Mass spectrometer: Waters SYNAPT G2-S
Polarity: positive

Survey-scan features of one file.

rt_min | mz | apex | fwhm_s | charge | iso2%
10.37 | 194.887 | 4.0e2 | 37 | - | -
10.37 | 477.295 | 3.7e2 | 37 | - | -
10.37 | 343.014 | 2.9e2 | 32 | - | -
10.42 | 210.113 | 9.9e2 | 17 | - | -
10.42 | 417.031 | 3.9e2 | 25 | - | -
10.42 | 564.357 | 2.7e2 | 49 | - | -
10.50 | 218.108 | 4.5e2 | 48 | - | -
10.56 | 290.884 | 1.4e3 | 28 | - | -
10.56 | 462.818 | 1.3e3 | 20 | - | -
10.56 | 396.849 | 1.1e3 | 20 | - | -
10.56 | 250.948 | 1.0e3 | 28 | - | -
10.56 | 568.779 | 6.6e2 | 15 | - | -
10.56 | 332.894 | 5.7e2 | 24 | - | -
10.56 | 292.961 | 4.6e2 | 20 | - | -
10.56 | 764.732 | 4.5e2 | 20 | - | -
10.56 | 438.833 | 4.2e2 | 15 | - | -
10.56 | 195.123 | 3.8e2 | 101 | - | -
10.62 | 592.800 | 1.3e3 | 15 | - | -
10.62 | 186.996 | 9.7e2 | 20 | - | -
10.62 | 528.846 | 8.3e2 | 20 | - | -
10.62 | 250.891 | 7.8e2 | 20 | - | -
10.62 | 349.182 | 7.5e2 | 40 | - | -
10.62 | 314.902 | 7.4e2 | 15 | - | -
10.62 | 335.167 | 7.1e2 | 57 | - | -
10.62 | 226.904 | 6.2e2 | 15 | - | -
10.62 | 502.811 | 6.1e2 | 33 | - | -
10.62 | 367.193 | 4.2e2 | 32 | - | -
10.62 | 801.241 | 4.0e2 | 118 | - | -
10.70 | 203.140 | 1.1e3 | 25 | - | -
10.70 | 800.248 | 8.1e2 | 41 | - | -
10.70 | 335.125 | 7.8e2 | 48 | - | -
10.70 | 486.501 | 5.5e2 | 126 | - | -
10.70 | 511.270 | 4.6e2 | 35 | - | -
10.70 | 316.185 | 2.8e2 | 28 | - | -
10.76 | 305.156 | 1.1e3 | 40 | - | -
10.76 | 173.079 | 9.0e2 | 48 | - | -
10.76 | 467.243 | 6.4e2 | 28 | - | -
10.76 | 300.202 | 6.0e2 | 57 | - | -
10.76 | 441.296 | 5.8e2 | 73 | - | -
10.76 | 221.084 | 5.7e2 | 210 | - | -
10.76 | 315.177 | 4.8e2 | 57 | - | -
10.76 | 337.102 | 4.6e2 | 57 | - | -
10.84 | 178.059 | 1.2e3 | 65 | - | -
10.84 | 334.337 | 7.1e2 | 158 | - | -
10.84 | 250.128 | 4.9e2 | 40 | - | -
10.84 | 414.269 | 4.3e2 | 53 | - | -
10.84 | 209.916 | 3.7e2 | 60 | - | -
10.84 | 400.983 | 3.6e2 | 45 | - | -
10.84 | 294.154 | 3.6e2 | 48 | - | -
10.84 | 229.118 | 3.6e2 | 32 | - | -
10.84 | 385.291 | 3.3e2 | 25 | - | -
10.90 | 263.012 | 1.4e3 | 12 | - | -
10.90 | 203.053 | 1.4e3 | 17 | - | -
10.90 | 241.031 | 1.3e3 | 12 | - | -
10.90 | 799.247 | 7.2e2 | 81 | - | -
10.90 | 751.231 | 6.8e2 | 73 | - | -
10.90 | 178.144 | 5.1e2 | 158 | - | -
10.90 | 306.306 | 4.6e2 | 158 | - | -
10.90 | 271.152 | 4.5e2 | 40 | - | -
10.90 | 236.164 | 4.0e2 | 40 | - | -
10.90 | 332.182 | 3.8e2 | 93 | - | -
10.98 | 331.208 | 1.0e3 | 57 | - | -
10.98 | 365.135 | 8.4e2 | 17 | - | -
10.98 | 423.220 | 6.2e2 | 40 | - | -
10.98 | 338.180 | 6.2e2 | 25 | - | -
10.98 | 663.458 | 4.9e2 | 73 | - | -
11.04 | 379.193 | 6.0e2 | 57 | - | -
11.04 | 503.106 | 5.5e2 | 154 | - | -
11.04 | 629.824 | 4.7e2 | 17 | - | -
11.04 | 556.437 | 4.1e2 | 70 | - | -
11.09 | 137.046 | 6.6e2 | 25 | - | -
11.09 | 195.114 | 6.4e2 | 41 | - | -
11.09 | 615.174 | 5.5e2 | 33 | - | -
11.09 | 285.334 | 3.9e2 | 81 | - | -
11.17 | 340.160 | 1.3e3 | 25 | - | -
11.17 | 298.096 | 1.2e3 | 17 | - | -
11.17 | 745.377 | 7.0e2 | 15 | 2 | -
11.17 | 371.064 | 5.4e2 | 97 | - | -
11.17 | 230.096 | 4.2e2 | 45 | - | -
11.17 | 237.198 | 4.1e2 | 28 | - | -
11.17 | 407.335 | 3.2e2 | 23 | - | -
11.17 | 195.185 | 3.2e2 | 20 | - | -
11.17 | 177.111 | 2.9e2 | 23 | - | -
11.23 | 354.175 | 6.0e2 | 61 | - | -
11.23 | 393.298 | 5.5e2 | 70 | - | -
11.23 | 506.316 | 3.7e2 | 28 | - | -
11.23 | 235.912 | 3.7e2 | 60 | - | -
11.23 | 139.123 | 3.2e2 | 37 | - | -
11.31 | 413.265 | 1.1e3 | 81 | - | -
11.31 | 580.119 | 1.1e3 | 13 | - | -
11.31 | 194.118 | 9.9e2 | 259 | - | -
11.31 | 224.128 | 9.5e2 | 106 | - | -
11.31 | 327.076 | 4.2e2 | 53 | - | -
11.31 | 343.015 | 3.9e2 | 98 | - | -
11.31 | 249.195 | 3.9e2 | 37 | - | -
11.31 | 354.285 | 3.9e2 | 37 | - | -
11.37 | 266.124 | 8.7e2 | 20 | - | -
11.37 | 371.100 | 4.9e2 | 77 | - | -
11.37 | 400.217 | 4.2e2 | 60 | - | -
11.37 | 600.467 | 2.7e2 | 78 | - | -
11.45 | 160.901 | 1.0e3 | 57 | - | -
11.45 | 297.219 | 8.9e2 | 60 | - | -
11.45 | 401.237 | 6.1e2 | 37 | - | -
11.45 | 764.212 | 5.5e2 | 52 | - | -
11.45 | 538.162 | 3.7e2 | 73 | - | -
11.45 | 182.190 | 3.5e2 | 185 | - | -
11.45 | 693.178 | 2.8e2 | 45 | - | -
11.45 | 250.188 | 2.4e2 | 33 | - | -
11.51 | 407.228 | 8.9e2 | 33 | - | -
11.51 | 356.192 | 8.6e2 | 28 | - | -
11.51 | 177.124 | 7.8e2 | 32 | - | -
11.51 | 710.200 | 4.1e2 | 45 | - | -
11.51 | 208.134 | 3.0e2 | 24 | - | -
11.51 | 489.054 | 2.7e2 | 45 | - | -
11.56 | 340.196 | 1.2e3 | 37 | - | -
11.56 | 170.093 | 1.0e3 | 113 | - | -
11.56 | 282.155 | 8.3e2 | 40 | - | -
11.56 | 246.156 | 5.7e2 | 20 | - | -
11.56 | 170.137 | 4.2e2 | 153 | - | -
11.64 | 176.875 | 7.9e2 | 68 | - | -
11.64 | 252.170 | 7.9e2 | 296 | - | -
11.64 | 248.161 | 7.5e2 | 48 | - | -
11.64 | 326.379 | 6.6e2 | 73 | - | -
11.64 | 280.190 | 5.2e2 | 81 | - | -
11.64 | 219.187 | 5.0e2 | 93 | - | -
11.64 | 187.144 | 4.2e2 | 85 | - | -
11.64 | 179.118 | 4.1e2 | 57 | - | -
11.64 | 176.107 | 3.8e2 | 93 | - | -
11.64 | 103.076 | 2.6e2 | 57 | - | -
11.70 | 688.203 | 1.3e3 | 52 | - | -
11.70 | 322.212 | 5.9e2 | 146 | - | -
11.70 | 290.175 | 5.4e2 | 80 | - | -
11.70 | 325.211 | 4.2e2 | 28 | - | -
11.70 | 445.258 | 3.7e2 | 24 | - | -
11.70 | 163.075 | 3.5e2 | 60 | - | -
11.70 | 225.195 | 3.3e2 | 45 | - | -
11.70 | 214.135 | 3.0e2 | 33 | - | -
11.78 | 417.032 | 6.4e2 | 73 | - | -
11.78 | 326.967 | 6.4e2 | 57 | - | -
11.78 | 184.074 | 4.4e2 | 37 | - | -
11.78 | 176.128 | 3.6e2 | 93 | - | -
11.78 | 164.091 | 3.2e2 | 65 | - | -
11.78 | 251.046 | 3.1e2 | 60 | - | -
11.78 | 135.079 | 2.9e2 | 32 | - | -
11.78 | 157.043 | 2.8e2 | 40 | - | -
11.84 | 457.166 | 1.5e3 | 25 | - | -
11.84 | 348.325 | 5.8e2 | 105 | - | -
11.84 | 343.232 | 5.7e2 | 15 | - | -
11.84 | 324.325 | 5.5e2 | 97 | - | -
11.84 | 296.295 | 5.4e2 | 85 | - | -
11.84 | 170.118 | 3.7e2 | 105 | - | -
11.84 | 212.165 | 3.0e2 | 32 | - | -
11.92 | 437.152 | 1.2e3 | 12 | - | -
11.92 | 130.050 | 9.2e2 | 40 | - | -
11.92 | 296.171 | 9.2e2 | 85 | - | -
11.92 | 309.217 | 8.8e2 | 286 | - | -
11.92 | 416.035 | 6.3e2 | 175 | - | -
11.92 | 239.148 | 6.3e2 | 101 | - | -
11.92 | 430.088 | 4.9e2 | 90 | - | -
11.98 | 312.163 | 1.1e3 | 48 | - | -
11.98 | 323.196 | 7.3e2 | 203 | - | -
11.98 | 223.064 | 4.3e2 | 48 | - | -
11.98 | 307.155 | 3.8e2 | 44 | - | -
11.98 | 282.205 | 3.1e2 | 15 | - | -
12.04 | 209.165 | 1.3e3 | 190 | - | -
12.04 | 134.118 | 1.1e3 | 266 | - | -
12.04 | 272.171 | 8.3e2 | 53 | - | -
12.04 | 227.184 | 5.8e2 | 25 | - | -
12.04 | 477.299 | 5.2e2 | 37 | - | -
12.04 | 265.038 | 4.7e2 | 40 | - | -
12.04 | 280.137 | 4.6e2 | 20 | - | -
12.04 | 153.090 | 3.6e2 | 28 | - | -
12.04 | 168.101 | 2.8e2 | 28 | - | -
12.04 | 181.998 | 2.7e2 | 28 | - | -
12.04 | 122.957 | 2.7e2 | 45 | - | -
12.04 | 112.896 | 2.6e2 | 28 | - | -
12.12 | 231.251 | 4.8e2 | 181 | - | -
12.12 | 204.113 | 4.3e2 | 85 | - | -
12.12 | 614.183 | 3.9e2 | 37 | - | -
12.12 | 151.096 | 3.9e2 | 41 | - | -
12.12 | 309.170 | 3.5e2 | 25 | - | -
12.12 | 400.982 | 2.8e2 | 32 | - | -
12.17 | 371.326 | 5.5e2 | 133 | - | -
12.17 | 710.201 | 4.8e2 | 61 | - | -
12.17 | 166.159 | 4.4e2 | 81 | - | -
12.17 | 457.275 | 4.1e2 | 48 | - | -
12.17 | 224.164 | 4.1e2 | 77 | - | -
12.17 | 242.284 | 3.8e2 | 52 | - | -
12.17 | 210.113 | 3.1e2 | 25 | - | -
12.25 | 139.050 | 8.4e2 | 249 | - | -
12.25 | 305.109 | 7.3e2 | 17 | - | -
12.25 | 309.214 | 7.3e2 | 28 | - | -
12.25 | 480.774 | 7.2e2 | 28 | - | -
12.25 | 246.182 | 5.6e2 | 17 | - | -
12.25 | 397.254 | 5.6e2 | 45 | - | -
12.25 | 233.915 | 4.6e2 | 206 | - | -
12.25 | 750.520 | 3.8e2 | 81 | - | -
12.25 | 252.125 | 3.7e2 | 28 | - | -
12.25 | 139.123 | 3.2e2 | 20 | - | -
12.25 | 459.471 | 3.1e2 | 52 | - | -
